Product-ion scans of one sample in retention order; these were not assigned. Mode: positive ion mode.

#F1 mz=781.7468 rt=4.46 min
566.356 (19), 548.350 (15), 453.241 (15), 438.202 (20), 437.201 (46), 360.147 (16), 318.142 (22), 312.211 (15), 311.208 (23), 283.130 (28), 230.150 (19), 227.141 (17), 227.100 (100), 226.120 (27), 221.092 (20), 199.107 (53), 169.094 (16), 156.085 (15), 155.080 (28), 136.078 (36), 129.101 (61), 120.078 (15)

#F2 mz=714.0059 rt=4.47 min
547.280 (17), 471.317 (17), 383.182 (16), 325.219 (15), 320.118 (21), 316.141 (16), 284.121 (24), 277.114 (54), 249.118 (100), 227.100 (15), 226.148 (60), 213.083 (34), 207.109 (40), 199.104 (15), 189.083 (22), 183.147 (16), 156.078 (16), 155.078 (17), 130.106 (20), 129.098 (40), 121.082 (15), 120.079 (80)

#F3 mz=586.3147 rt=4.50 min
566.352 (47), 482.270 (20), 475.990 (21), 430.187 (34), 413.159 (33), 355.151 (21), 339.194 (44), 311.205 (25), 233.160 (25), 227.097 (55), 226.152 (34), 226.117 (50), 213.083 (26), 210.155 (20), 199.102 (40), 198.120 (29), 187.068 (39), 186.081 (29), 155.080 (22), 129.099 (100), 120.079 (60), 110.067 (20)

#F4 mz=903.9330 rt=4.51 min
766.896 (19), 566.345 (19), 551.309 (100), 523.194 (19), 498.273 (36), 454.251 (23), 430.190 (19), 413.163 (21), 380.138 (27), 357.205 (27), 339.193 (25), 315.196 (23), 311.204 (19), 297.187 (21), 269.118 (18), 228.097 (18), 227.098 (49), 226.113 (45), 216.131 (34), 199.102 (48), 195.106 (31), 129.101 (64)

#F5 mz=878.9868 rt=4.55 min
877.448 (17), 623.040 (18), 622.023 (22), 548.348 (21), 419.743 (18), 370.165 (18), 311.201 (18), 295.177 (24), 256.170 (20), 242.186 (24), 230.148 (19), 227.100 (60), 226.116 (24), 226.083 (20), 216.130 (20), 199.105 (49), 198.123 (27), 169.134 (32), 155.079 (27), 130.103 (24), 129.103 (100), 120.080 (48)

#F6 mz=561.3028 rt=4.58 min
451.264 (12), 350.217 (15), 251.149 (12), 240.131 (14), 237.135 (44), 227.102 (9), 223.155 (7), 220.107 (17), 209.139 (11), 206.097 (7), 205.096 (14), 199.108 (10), 189.073 (15), 188.070 (100), 166.060 (25), 164.117 (7), 159.091 (15), 146.060 (15), 144.079 (11), 129.102 (19), 118.063 (7), 110.071 (19)

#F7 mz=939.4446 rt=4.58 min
606.316 (26), 498.270 (34), 493.228 (37), 476.219 (31), 475.216 (43), 355.160 (26), 346.157 (26), 328.149 (60), 315.202 (52), 310.138 (27), 297.189 (28), 230.149 (31), 227.103 (75), 226.119 (71), 217.139 (28), 216.134 (78), 199.106 (84), 198.123 (29), 186.088 (33), 155.081 (32), 129.102 (100), 120.080 (32)

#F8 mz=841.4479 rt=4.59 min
601.316 (27), 575.842 (30), 547.291 (37), 451.268 (28), 318.181 (31), 315.203 (38), 256.169 (36), 237.132 (67), 227.103 (86), 220.113 (27), 216.137 (41), 209.090 (48), 208.104 (26), 199.109 (62), 198.129 (47), 193.101 (28), 187.073 (32), 169.133 (26), 157.063 (30), 129.102 (100), 120.079 (59), 101.070 (30)

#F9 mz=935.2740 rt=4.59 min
681.331 (12), 498.272 (14), 430.194 (21), 413.162 (13), 328.148 (14), 316.208 (11), 315.202 (46), 297.192 (24), 256.166 (16), 242.110 (15), 227.138 (19), 227.102 (39), 226.116 (26), 216.134 (42), 199.107 (52), 187.069 (18), 183.150 (11), 169.134 (12), 136.077 (14), 130.104 (13), 129.101 (100), 115.085 (15)

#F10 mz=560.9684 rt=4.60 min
451.263 (10), 350.218 (16), 240.134 (9), 238.136 (15), 237.133 (46), 227.100 (14), 226.155 (9), 226.115 (9), 220.107 (15), 209.137 (11), 205.096 (34), 201.121 (12), 189.075 (9), 188.070 (100), 166.061 (20), 159.090 (14), 146.062 (15), 144.082 (10), 143.119 (10), 129.101 (15), 120.083 (8), 110.072 (16)

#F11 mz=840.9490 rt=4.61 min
755.391 (23), 481.747 (21), 436.216 (21), 344.190 (21), 318.177 (21), 315.204 (21), 305.171 (23), 242.182 (43), 227.102 (58), 226.118 (43), 216.133 (32), 209.091 (22), 200.109 (23), 199.109 (59), 197.129 (33), 186.085 (20), 183.141 (20), 169.134 (21), 155.079 (30), 136.076 (31), 129.103 (100), 110.067 (20)

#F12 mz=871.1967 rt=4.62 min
499.268 (31), 481.258 (25), 373.206 (39), 315.202 (46), 272.151 (26), 230.151 (48), 228.131 (24), 227.101 (80), 226.118 (29), 215.139 (25), 211.142 (36), 201.123 (71), 199.108 (32), 185.086 (24), 183.146 (46), 173.130 (56), 172.109 (31), 169.133 (41), 155.083 (32), 129.102 (100), 129.065 (28), 120.080 (62)

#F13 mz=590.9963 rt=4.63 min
566.359 (18), 536.323 (35), 454.260 (19), 381.714 (20), 379.201 (19), 340.204 (20), 295.204 (18), 242.186 (26), 233.160 (31), 227.100 (46), 226.153 (24), 226.119 (30), 213.085 (24), 212.138 (27), 200.102 (22), 155.083 (21), 136.071 (19), 129.102 (100), 127.084 (26), 120.080 (64), 116.069 (19), 110.070 (19)

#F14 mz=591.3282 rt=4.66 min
454.265 (15), 362.062 (26), 325.224 (15), 304.168 (19), 283.179 (15), 269.106 (16), 248.173 (18), 244.126 (15), 227.101 (37), 226.157 (21), 226.119 (45), 215.100 (14), 200.140 (16), 173.130 (16), 173.092 (28), 156.087 (18), 155.078 (17), 136.073 (16), 129.101 (100), 129.063 (19), 120.081 (46), 110.072 (26)

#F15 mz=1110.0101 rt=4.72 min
1107.857 (19), 1107.215 (25), 1107.054 (21), 814.443 (21), 792.465 (23), 721.586 (20), 611.312 (22), 547.299 (22), 498.283 (25), 469.263 (22), 430.195 (23), 230.149 (26), 228.110 (20), 227.101 (28), 216.135 (24), 199.106 (32), 197.129 (30), 169.135 (24), 155.082 (36), 130.050 (29), 129.101 (100), 120.079 (22)

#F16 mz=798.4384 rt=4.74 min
646.359 (17), 498.279 (17), 430.189 (13), 381.173 (14), 355.194 (13), 355.164 (13), 337.184 (12), 327.199 (26), 227.134 (20), 227.101 (61), 226.117 (17), 224.103 (21), 210.156 (14), 204.096 (16), 199.107 (34), 197.123 (14), 186.084 (17), 183.147 (25), 155.081 (21), 130.104 (14), 129.102 (100), 120.081 (16)

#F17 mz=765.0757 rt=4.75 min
632.836 (23), 622.023 (23), 398.235 (23), 380.193 (29), 350.216 (30), 297.152 (31), 248.156 (27), 240.135 (26), 238.140 (26), 237.133 (52), 230.150 (32), 227.101 (50), 226.115 (41), 220.105 (31), 199.107 (41), 197.127 (34), 187.114 (27), 159.091 (30), 155.083 (38), 136.075 (39), 130.088 (24), 129.102 (100)

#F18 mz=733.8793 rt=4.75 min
646.353 (21), 483.291 (17), 470.222 (15), 454.258 (19), 311.203 (16), 242.118 (16), 230.146 (16), 227.103 (69), 226.117 (17), 213.088 (19), 199.107 (27), 195.110 (16), 183.153 (29), 169.134 (27), 169.095 (24), 155.080 (17), 136.074 (43), 129.102 (100), 127.090 (19), 120.082 (16), 116.068 (23), 101.072 (18)

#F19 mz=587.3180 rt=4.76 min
582.370 (14), 517.240 (13), 440.719 (13), 398.164 (14), 341.146 (14), 337.189 (13), 327.205 (14), 243.195 (13), 242.182 (16), 242.112 (47), 228.104 (18), 227.102 (39), 224.101 (28), 215.136 (14), 213.084 (17), 199.106 (64), 188.068 (13), 187.109 (13), 185.089 (13), 173.127 (12), 155.081 (20), 129.102 (100)

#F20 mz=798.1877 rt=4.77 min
677.855 (17), 647.306 (16), 497.257 (18), 483.293 (16), 467.292 (22), 437.233 (16), 381.710 (15), 339.202 (17), 311.203 (28), 242.112 (20), 230.151 (15), 228.170 (30), 227.103 (67), 226.119 (21), 200.178 (17), 200.113 (16), 199.108 (55), 183.148 (16), 155.081 (28), 136.074 (19), 129.103 (100), 120.079 (22)

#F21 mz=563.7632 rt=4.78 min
497.212 (21), 403.959 (15), 400.160 (21), 382.191 (18), 356.210 (19), 313.124 (20), 295.116 (16), 265.118 (22), 257.137 (20), 238.127 (18), 237.123 (100), 235.118 (32), 229.120 (14), 202.086 (16), 188.106 (17), 187.071 (18), 174.084 (16), 136.075 (43), 133.091 (15), 130.109 (14), 129.100 (23), 120.079 (30)

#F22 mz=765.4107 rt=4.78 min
624.307 (15), 601.300 (14), 566.283 (17), 484.302 (16), 355.197 (15), 350.218 (21), 349.681 (16), 318.146 (17), 238.115 (14), 231.152 (14), 227.104 (27), 201.126 (15), 199.108 (16), 197.121 (21), 159.096 (15), 155.080 (35), 139.083 (14), 136.074 (29), 129.101 (100), 120.080 (14), 116.067 (15), 110.071 (15)

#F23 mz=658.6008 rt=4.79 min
646.350 (16), 628.347 (10), 602.017 (9), 547.284 (11), 545.234 (10), 544.230 (10), 419.188 (15), 407.258 (9), 402.178 (11), 355.199 (10), 318.143 (16), 294.180 (14), 242.114 (18), 230.146 (10), 227.102 (40), 199.107 (47), 166.082 (9), 155.080 (21), 137.077 (10), 136.075 (14), 129.101 (100), 120.082 (16)

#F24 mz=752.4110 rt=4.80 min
565.296 (27), 359.137 (14), 337.153 (14), 311.209 (13), 270.110 (12), 242.186 (16), 234.165 (20), 233.164 (22), 230.149 (12), 227.103 (35), 226.119 (34), 200.135 (13), 199.107 (63), 197.130 (12), 195.113 (14), 183.149 (15), 169.136 (13), 155.082 (37), 136.077 (39), 130.106 (12), 129.102 (100), 120.082 (23)

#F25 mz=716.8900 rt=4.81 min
565.294 (18), 547.286 (20), 536.323 (19), 437.199 (18), 419.191 (23), 340.192 (18), 338.209 (20), 246.183 (20), 242.182 (19), 233.165 (42), 227.102 (50), 226.156 (22), 201.124 (29), 199.107 (31), 187.067 (23), 183.147 (27), 173.091 (25), 169.134 (37), 155.081 (77), 136.075 (90), 129.103 (100), 120.080 (18)

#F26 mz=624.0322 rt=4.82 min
622.029 (100), 558.015 (3), 540.005 (11), 477.988 (5)

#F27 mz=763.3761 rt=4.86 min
721.956 (17), 695.976 (17), 567.260 (14), 565.290 (19), 547.282 (21), 473.203 (13), 467.302 (13), 339.195 (15), 318.145 (15), 311.202 (15), 240.147 (15), 231.153 (17), 228.100 (16), 227.103 (29), 226.158 (14), 226.118 (22), 199.107 (55), 169.132 (22), 155.080 (21), 136.075 (28), 129.102 (100), 120.080 (27)

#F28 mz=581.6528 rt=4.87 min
450.228 (19), 422.934 (18), 417.165 (19), 353.187 (20), 342.143 (20), 341.146 (19), 339.199 (37), 301.113 (23), 287.137 (21), 246.182 (23), 242.187 (36), 227.103 (35), 226.117 (52), 213.085 (48), 203.113 (21), 199.108 (36), 185.093 (26), 155.082 (47), 147.112 (18), 129.102 (100), 120.079 (39), 110.069 (23)

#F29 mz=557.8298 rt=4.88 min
501.321 (31), 491.291 (37), 487.317 (36), 432.206 (35), 363.171 (32), 314.160 (32), 246.178 (36), 244.181 (36), 228.167 (39), 215.118 (30), 213.087 (41), 191.103 (30), 186.124 (56), 185.092 (74), 173.128 (34), 166.090 (88), 156.083 (34), 155.099 (29), 144.077 (31), 133.085 (100), 129.103 (76), 120.080 (37)

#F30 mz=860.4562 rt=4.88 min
755.391 (17), 547.288 (15), 483.287 (15), 467.296 (21), 450.222 (15), 437.201 (15), 401.181 (26), 355.201 (16), 318.145 (18), 230.149 (24), 228.170 (38), 227.102 (65), 226.118 (28), 199.105 (26), 183.153 (18), 169.132 (21), 155.082 (17), 136.074 (46), 130.103 (21), 129.102 (100), 120.081 (23), 115.084 (16)

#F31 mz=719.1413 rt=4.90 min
628.344 (8), 339.164 (8), 318.143 (9), 295.178 (10), 294.179 (14), 242.183 (10), 242.113 (12), 230.150 (17), 227.102 (34), 213.085 (13), 210.162 (8), 199.107 (28), 197.130 (8), 185.094 (12), 183.147 (10), 173.091 (9), 155.083 (17), 141.100 (8), 136.076 (32), 129.102 (100), 127.086 (9), 120.078 (13)

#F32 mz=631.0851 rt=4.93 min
451.270 (23), 380.190 (20), 356.143 (19), 351.224 (18), 350.219 (34), 268.166 (18), 240.132 (17), 238.136 (35), 237.134 (100), 227.105 (23), 226.118 (17), 220.108 (40), 209.139 (33), 199.108 (16), 171.114 (17), 170.058 (20), 166.061 (33), 159.092 (61), 141.102 (27), 129.102 (65), 118.088 (23), 110.071 (40)

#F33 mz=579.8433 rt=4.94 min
407.169 (47), 355.195 (41), 319.741 (38), 241.113 (44), 230.162 (40), 227.095 (51), 221.138 (51), 213.084 (46), 201.121 (69), 188.103 (38), 177.110 (68), 166.089 (56), 155.084 (48), 144.077 (100), 142.099 (39), 133.085 (90), 130.049 (39), 129.104 (85), 120.098 (41), 120.081 (53), 115.087 (44), 111.078 (35)

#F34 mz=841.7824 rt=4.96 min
547.288 (46), 537.781 (25), 483.297 (27), 419.189 (32), 378.202 (31), 350.222 (29), 281.121 (25), 245.072 (25), 237.132 (65), 230.147 (31), 230.117 (27), 227.102 (69), 226.120 (33), 187.069 (25), 183.148 (27), 183.113 (27), 169.133 (27), 155.088 (26), 136.074 (51), 129.102 (100), 120.080 (33), 110.072 (28)

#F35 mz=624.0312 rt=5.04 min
622.029 (100), 558.016 (4), 540.005 (12), 477.988 (4), 393.969 (3)

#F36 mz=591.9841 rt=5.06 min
565.351 (12), 564.343 (14), 563.283 (13), 560.232 (25), 532.237 (35), 483.289 (26), 356.142 (21), 355.197 (16), 327.202 (20), 316.112 (13), 294.179 (28), 242.114 (38), 227.102 (40), 224.101 (33), 213.086 (22), 200.107 (14), 199.106 (83), 185.090 (12), 166.086 (15), 155.082 (44), 129.102 (100), 120.080 (34)

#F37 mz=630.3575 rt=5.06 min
630.361 (100), 626.842 (26), 574.314 (27), 573.817 (45), 568.276 (30), 543.286 (30), 464.749 (26), 451.261 (27), 388.191 (22), 293.159 (23), 279.160 (22), 269.122 (36), 230.078 (28), 217.126 (22), 213.126 (21), 213.088 (30), 209.102 (21), 187.114 (23), 173.125 (27), 136.074 (24), 129.100 (38), 120.082 (49)

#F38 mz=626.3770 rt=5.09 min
624.031 (48), 623.031 (100), 622.022 (5), 559.021 (7), 542.005 (3), 541.005 (15), 479.995 (5), 478.990 (5), 477.993 (3), 456.984 (4), 455.986 (3), 415.973 (3), 353.953 (3), 286.131 (3), 177.111 (6), 155.100 (3), 133.084 (8), 131.071 (3), 129.101 (9), 124.080 (3), 102.068 (4)

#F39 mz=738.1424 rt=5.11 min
623.836 (20), 452.276 (19), 451.263 (36), 350.218 (24), 258.115 (21), 251.154 (21), 245.080 (24), 244.096 (28), 240.137 (26), 237.135 (100), 226.154 (25), 220.108 (40), 214.117 (25), 209.142 (30), 203.139 (59), 201.088 (25), 166.062 (31), 159.092 (28), 157.132 (26), 132.102 (34), 129.102 (67), 110.070 (21)

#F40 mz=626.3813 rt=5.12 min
624.037 (37), 623.034 (100), 622.029 (9), 559.011 (5), 542.011 (6), 541.009 (13), 540.006 (4), 479.993 (5), 478.993 (7), 477.991 (6), 476.997 (3), 456.993 (4), 394.976 (6), 393.967 (4), 213.086 (5), 201.124 (5), 197.128 (4), 177.114 (3), 136.076 (6), 129.104 (9), 124.080 (4), 120.080 (4)

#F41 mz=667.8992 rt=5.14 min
624.033 (5), 623.035 (12), 622.029 (100), 477.999 (5), 354.199 (6), 327.197 (5), 240.136 (5), 232.126 (5), 227.101 (6), 221.139 (6), 210.114 (5), 201.122 (9), 188.106 (5), 177.114 (18), 173.124 (5), 166.090 (18), 144.078 (11), 133.086 (30), 129.100 (13), 124.083 (6), 118.085 (6), 110.073 (6)

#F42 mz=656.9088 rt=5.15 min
435.214 (22), 398.253 (23), 391.207 (18), 323.229 (26), 287.145 (21), 226.159 (18), 213.081 (18), 201.083 (21), 200.104 (19), 186.089 (18), 177.112 (52), 173.129 (26), 173.093 (25), 166.087 (31), 155.097 (26), 154.986 (17), 146.097 (17), 141.106 (26), 133.088 (100), 129.100 (21), 120.079 (21), 110.072 (25)

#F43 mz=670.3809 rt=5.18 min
670.375 (98), 624.039 (18), 623.026 (29), 622.026 (82), 586.336 (18), 561.664 (19), 540.008 (27), 519.377 (23), 475.996 (22), 227.103 (31), 201.120 (31), 201.085 (23), 185.089 (18), 177.112 (76), 173.076 (22), 155.081 (41), 146.094 (33), 133.085 (100), 129.099 (27), 124.080 (29), 120.079 (26), 102.065 (18)

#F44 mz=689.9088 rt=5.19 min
649.011 (27), 622.021 (37), 603.031 (25), 602.023 (35), 540.011 (46), 479.241 (33), 330.139 (28), 284.188 (24), 227.100 (27), 221.136 (45), 210.119 (27), 201.120 (25), 188.101 (53), 177.114 (52), 166.090 (71), 156.077 (29), 155.097 (36), 144.078 (50), 133.086 (100), 129.102 (71), 127.087 (32), 120.080 (29)

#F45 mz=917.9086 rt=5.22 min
740.404 (12), 618.324 (12), 612.306 (12), 325.190 (12), 297.196 (13), 245.135 (21), 233.134 (55), 230.116 (13), 227.106 (13), 226.121 (12), 223.111 (17), 218.143 (12), 217.140 (100), 215.142 (11), 212.105 (19), 172.117 (38), 169.136 (18), 169.099 (11), 166.088 (17), 136.078 (27), 129.104 (57), 120.083 (13)

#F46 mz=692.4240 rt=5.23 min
618.335 (24), 602.024 (26), 540.004 (40), 468.258 (28), 233.142 (24), 226.122 (24), 217.138 (41), 216.101 (44), 215.143 (41), 212.104 (37), 177.113 (66), 173.128 (25), 172.117 (32), 166.090 (51), 143.119 (38), 141.106 (29), 136.077 (100), 133.087 (70), 130.107 (34), 129.102 (61), 120.084 (54), 104.057 (27)

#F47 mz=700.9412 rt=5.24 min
568.324 (19), 447.252 (15), 309.196 (16), 266.166 (19), 265.159 (18), 228.105 (17), 227.106 (31), 226.120 (18), 221.139 (17), 201.125 (25), 186.123 (28), 177.114 (59), 172.119 (19), 166.091 (29), 159.092 (19), 146.098 (15), 136.079 (17), 133.088 (100), 129.104 (84), 120.081 (25), 110.072 (30), 102.068 (28)

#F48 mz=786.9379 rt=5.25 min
641.271 (13), 618.335 (14), 325.197 (14), 297.201 (18), 245.139 (14), 244.137 (14), 230.121 (19), 227.110 (17), 226.126 (19), 223.115 (20), 218.146 (11), 217.144 (100), 215.146 (16), 212.110 (28), 200.145 (15), 172.120 (47), 169.102 (15), 166.092 (35), 155.087 (13), 136.080 (63), 129.107 (88), 120.085 (31)

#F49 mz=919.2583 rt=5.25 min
740.416 (9), 618.336 (11), 325.197 (12), 297.201 (13), 270.153 (9), 245.140 (17), 233.139 (11), 230.121 (12), 227.110 (13), 226.125 (11), 223.115 (10), 218.147 (9), 217.144 (100), 215.146 (9), 212.110 (17), 172.121 (40), 169.102 (10), 166.092 (14), 155.086 (9), 136.080 (30), 129.107 (63), 120.085 (9)

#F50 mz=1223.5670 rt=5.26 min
741.418 (6), 740.414 (20), 612.318 (9), 541.279 (7), 325.198 (9), 324.166 (6), 297.202 (10), 245.138 (19), 233.139 (22), 230.121 (7), 227.112 (7), 223.113 (9), 218.147 (10), 217.144 (100), 212.109 (14), 200.145 (8), 172.120 (28), 169.139 (9), 166.091 (9), 136.079 (9), 129.106 (24), 104.056 (6)

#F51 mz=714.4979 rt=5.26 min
383.168 (14), 373.201 (20), 300.127 (17), 260.114 (47), 244.100 (14), 242.157 (14), 240.142 (17), 217.088 (14), 215.146 (21), 214.161 (16), 209.097 (15), 201.130 (16), 197.134 (16), 187.150 (44), 186.130 (16), 149.079 (24), 136.080 (26), 129.106 (100), 120.084 (17), 110.074 (27), 104.057 (14), 102.059 (18)

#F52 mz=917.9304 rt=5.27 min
740.419 (7), 618.339 (10), 325.198 (10), 297.203 (9), 270.154 (7), 245.140 (20), 230.122 (11), 227.111 (10), 226.127 (8), 223.115 (9), 218.148 (10), 217.145 (100), 215.147 (8), 212.111 (16), 200.147 (7), 172.121 (37), 169.103 (8), 166.092 (12), 155.087 (7), 136.081 (27), 129.107 (46), 120.085 (8)

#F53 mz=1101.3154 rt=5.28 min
740.419 (11), 618.338 (5), 612.321 (8), 541.281 (5), 325.197 (10), 324.166 (5), 297.202 (11), 245.141 (25), 233.140 (6), 230.122 (8), 227.111 (9), 226.126 (5), 223.115 (7), 218.147 (15), 217.145 (100), 212.110 (12), 200.147 (5), 172.121 (25), 169.104 (6), 166.092 (11), 136.081 (10), 129.106 (24)

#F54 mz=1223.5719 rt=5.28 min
741.426 (9), 740.417 (13), 618.336 (6), 612.320 (8), 541.281 (7), 343.207 (7), 325.197 (9), 324.167 (6), 297.202 (13), 270.153 (6), 245.140 (24), 233.140 (13), 230.122 (7), 218.147 (12), 217.145 (100), 212.111 (12), 200.147 (9), 172.121 (22), 169.140 (6), 166.091 (8), 136.080 (7), 129.107 (22)

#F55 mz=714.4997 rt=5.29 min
401.178 (20), 373.202 (19), 300.128 (17), 260.116 (47), 251.159 (15), 244.099 (19), 243.087 (17), 240.143 (13), 219.155 (14), 215.147 (13), 203.073 (31), 201.129 (20), 187.151 (44), 186.130 (28), 185.097 (13), 169.104 (14), 149.079 (27), 136.081 (49), 129.107 (100), 120.085 (16), 110.074 (19), 104.057 (19)

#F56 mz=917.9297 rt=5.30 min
740.418 (8), 618.337 (10), 612.318 (8), 325.198 (9), 297.202 (11), 245.140 (20), 244.138 (8), 230.121 (10), 227.111 (11), 226.126 (10), 223.115 (10), 218.147 (10), 217.145 (100), 215.146 (7), 212.110 (16), 172.121 (35), 169.103 (9), 166.092 (10), 155.087 (7), 136.080 (25), 129.107 (51), 120.085 (7)

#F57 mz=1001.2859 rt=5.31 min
740.419 (9), 618.339 (7), 612.319 (9), 325.198 (10), 324.165 (6), 297.203 (11), 270.154 (8), 245.140 (21), 230.121 (10), 227.110 (8), 226.126 (7), 223.116 (7), 218.147 (12), 217.145 (100), 212.110 (15), 200.147 (7), 172.121 (34), 169.103 (8), 166.092 (10), 155.087 (7), 136.081 (16), 129.107 (37)

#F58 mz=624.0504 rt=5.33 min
622.048 (100), 558.031 (4), 540.021 (10), 478.003 (4)

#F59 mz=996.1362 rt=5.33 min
458.198 (12), 358.162 (12), 330.157 (15), 329.154 (41), 258.116 (31), 257.202 (16), 249.132 (20), 240.140 (21), 240.104 (50), 233.170 (13), 217.143 (71), 212.108 (17), 201.126 (14), 172.120 (14), 169.100 (15), 159.094 (22), 136.079 (21), 130.108 (15), 129.106 (100), 129.071 (18), 120.084 (42), 110.074 (13)

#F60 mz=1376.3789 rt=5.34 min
740.414 (21), 612.330 (20), 594.303 (18), 585.333 (18), 496.253 (17), 371.199 (19), 360.116 (19), 349.194 (19), 342.223 (15), 329.190 (16), 325.200 (23), 297.197 (19), 292.172 (19), 270.154 (19), 245.137 (42), 228.145 (17), 217.143 (100), 212.109 (16), 172.120 (20), 155.083 (17), 136.083 (28), 129.104 (67)

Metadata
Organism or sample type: Homo sapiens
Acquired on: maXis
Material: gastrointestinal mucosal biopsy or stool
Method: aqueous extract, maXis
Data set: Human dataset
Keywords: Human, Gastrointestinal tract
